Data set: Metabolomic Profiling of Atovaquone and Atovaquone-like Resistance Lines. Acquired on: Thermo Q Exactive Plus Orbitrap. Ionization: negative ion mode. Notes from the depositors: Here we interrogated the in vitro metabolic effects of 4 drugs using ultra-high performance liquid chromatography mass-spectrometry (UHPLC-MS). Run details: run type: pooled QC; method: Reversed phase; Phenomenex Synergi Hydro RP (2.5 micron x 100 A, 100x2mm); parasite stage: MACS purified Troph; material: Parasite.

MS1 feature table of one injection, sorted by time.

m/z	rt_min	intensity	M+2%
294.962	14.91	9.4e4	-
189.077	14.92	4.1e5	-
278.967	14.92	2.1e5	-
747.937	14.93	3.8e5	-
534.197	14.93	3.1e5	-
154.051	14.93	3.1e5	-
354.975	14.93	3.0e5	-
176.936	14.93	2.5e5	-
278.116	14.93	1.5e5	-
129.056	14.94	4.5e5	-
264.907	14.94	3.7e5	-
266.152	14.94	2.9e5	-
132.923	14.94	2.8e5	-
205.072	14.94	1.3e5	-
261.135	14.94	1.2e5	-
399.920	14.94	1.1e5	-
230.103	14.94	9.1e4	-
290.948	14.95	2.7e5	-
314.234	14.95	2.5e5	-
818.853	14.95	2.1e5	-
377.885	14.95	1.9e5	-
982.085	14.95	1.4e5	-
268.149	14.95	1.1e5	-
272.223	14.95	1.0e5	-
324.919	14.95	9.2e4	-
594.910	14.95	8.6e4	-
191.020	14.96	5.6e5	-
118.992	14.96	4.4e5	-
258.099	14.96	3.6e5	-
796.871	14.96	3.1e5	-
160.935	14.96	2.7e5	-
283.925	14.96	2.3e5	-
716.126	14.96	1.4e5	-
583.823	14.96	1.3e5	-
568.858	14.96	1.3e5	-
289.952	14.96	8.9e4	-
184.986	14.97	4.5e5	-
131.944	14.97	2.8e5	-
128.950	14.97	1.3e5	-
291.407	14.97	1.3e5	-
